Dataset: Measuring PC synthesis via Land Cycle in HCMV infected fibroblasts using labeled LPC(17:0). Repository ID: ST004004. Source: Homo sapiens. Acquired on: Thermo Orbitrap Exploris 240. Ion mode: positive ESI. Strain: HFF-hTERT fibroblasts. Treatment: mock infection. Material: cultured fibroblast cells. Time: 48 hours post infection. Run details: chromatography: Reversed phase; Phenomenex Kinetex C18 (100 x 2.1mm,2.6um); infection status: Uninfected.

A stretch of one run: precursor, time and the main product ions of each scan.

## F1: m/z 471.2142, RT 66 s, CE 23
top (> 60 %): 471.2143 | mid (5–25 %): 126.0724	138.1783	184.9593	215.1801	345.2989	383.3164

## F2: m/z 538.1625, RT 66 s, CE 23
top (> 60 %): 88.9781	93.1290	126.0606	190.8295	258.2309	354.9966	396.1893

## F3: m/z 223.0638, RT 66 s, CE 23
top (> 60 %): 223.0637 | mid (5–25 %): 72.8994	127.0077

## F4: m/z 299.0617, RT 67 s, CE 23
top (> 60 %): 202.0894	225.1270	228.9674	238.2993	248.8902	290.9020	299.0612 | high (25–60 %): 75.9160	102.0661	103.0842	172.9577	216.0818

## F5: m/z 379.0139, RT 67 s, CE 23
top (> 60 %): 118.0335	156.8289	180.0611	191.0309	345.8443

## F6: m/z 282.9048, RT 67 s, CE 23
top (> 60 %): 52.8718	70.8648	71.6849	78.3742	86.6344	106.4275	132.6268	158.3958	257.9169

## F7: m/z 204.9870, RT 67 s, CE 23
top (> 60 %): 204.9874 | mid (5–25 %): 59.9266	70.9882	88.9783

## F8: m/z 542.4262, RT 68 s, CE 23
top (> 60 %): 228.9614 | high (25–60 %): 118.8862	135.1596	173.9746	248.8219	483.1778	489.4352	531.9963 | mid (5–25 %): 221.9853

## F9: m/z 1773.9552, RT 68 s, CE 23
top (> 60 %): 202.0892	274.4205	1366.4480 | high (25–60 %): 246.0063	257.8815	259.7760	286.4450	376.8923	397.5880	407.5085	415.1202	1433.2180

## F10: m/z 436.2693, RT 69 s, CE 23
top (> 60 %): 78.9804	88.0316	125.0047	126.9271	228.9624	331.2634	379.3527

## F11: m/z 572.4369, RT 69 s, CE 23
top (> 60 %): 60.8862	127.8976	186.8100	218.1703	228.9646	290.2520	329.3430	365.3643	533.8542

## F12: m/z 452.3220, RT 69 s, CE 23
top (> 60 %): 56.9960	81.8765	88.9782	127.0455	137.8764	301.8433	434.4395

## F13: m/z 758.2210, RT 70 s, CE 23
top (> 60 %): 299.0615	429.0890 | high (25–60 %): 281.0507	355.0691	359.0282	415.0368	503.1087 | mid (5–25 %): 149.0451	167.0557	189.1545	197.2296	221.0845	225.0431	228.9597	228.9716	239.0953	295.1037	341.0190	758.2169

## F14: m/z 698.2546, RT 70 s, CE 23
top (> 60 %): 228.9642	242.9937	254.1221	369.1223	450.0051	557.7910

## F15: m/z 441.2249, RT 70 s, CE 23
top (> 60 %): 441.2246 | low (≤ 5 %): 104.8814	107.8944	180.2120

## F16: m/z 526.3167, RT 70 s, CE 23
top (> 60 %): 228.9660 | high (25–60 %): 88.9782	306.0449	343.7722 | mid (5–25 %): 104.0902	110.9737	238.9670	441.2813

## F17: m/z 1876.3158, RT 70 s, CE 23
top (> 60 %): 160.3568	163.4468	181.6818	199.1077	259.9658	300.3627	306.3708	314.8616	443.0684	640.6638	961.0801	997.3927

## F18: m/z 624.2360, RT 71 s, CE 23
top (> 60 %): 87.0285	103.0627	109.0418	220.0320	450.8030	462.7242

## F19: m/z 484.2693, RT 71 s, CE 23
top (> 60 %): 484.2755 | high (25–60 %): 60.0847	61.0047	112.9892	117.1362	224.9038	274.1636	424.6650

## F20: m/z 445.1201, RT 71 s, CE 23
top (> 60 %): 228.9605	270.9241	359.0289 | high (25–60 %): 149.9515

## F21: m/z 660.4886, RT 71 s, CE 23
top (> 60 %): 81.9660	115.0360	133.0856	169.8337	313.9584	524.9744	658.3084

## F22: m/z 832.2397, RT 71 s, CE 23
top (> 60 %): 355.0700 | high (25–60 %): 299.0618 | mid (5–25 %): 105.9697	221.0847	239.0948	281.0505	289.8759	322.0847	359.0283	389.8013	401.8742	415.0363	489.0587	564.6696	599.8214

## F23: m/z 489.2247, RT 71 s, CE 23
top (> 60 %): 489.2250 | mid (5–25 %): 63.9953 | low (≤ 5 %): 101.1096	169.1295	184.1447

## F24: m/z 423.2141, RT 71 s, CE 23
top (> 60 %): 423.2137 | mid (5–25 %): 56.0072	90.9679	152.0399	189.0297	207.1319	228.8913	299.8875

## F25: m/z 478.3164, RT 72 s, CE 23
top (> 60 %): 58.0701	67.0419	204.1417	320.3394	328.2121

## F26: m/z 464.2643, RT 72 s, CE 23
top (> 60 %): 53.0621	179.1575	197.1297	247.1601	258.2193	376.6902

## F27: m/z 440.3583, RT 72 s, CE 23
top (> 60 %): 55.8948	97.0111	109.0076	117.1552	126.9300	291.0385	305.2108

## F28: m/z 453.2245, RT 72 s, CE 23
top (> 60 %): 453.2240 | high (25–60 %): 202.0659	202.0894 | mid (5–25 %): 234.7522	250.9567	301.9453	325.3778

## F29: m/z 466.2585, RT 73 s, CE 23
top (> 60 %): 55.9180	59.0461	104.1368	181.9680	313.0147

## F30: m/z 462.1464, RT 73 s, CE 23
top (> 60 %): 228.9598	228.9746 | high (25–60 %): 73.8923	225.9890	276.1851
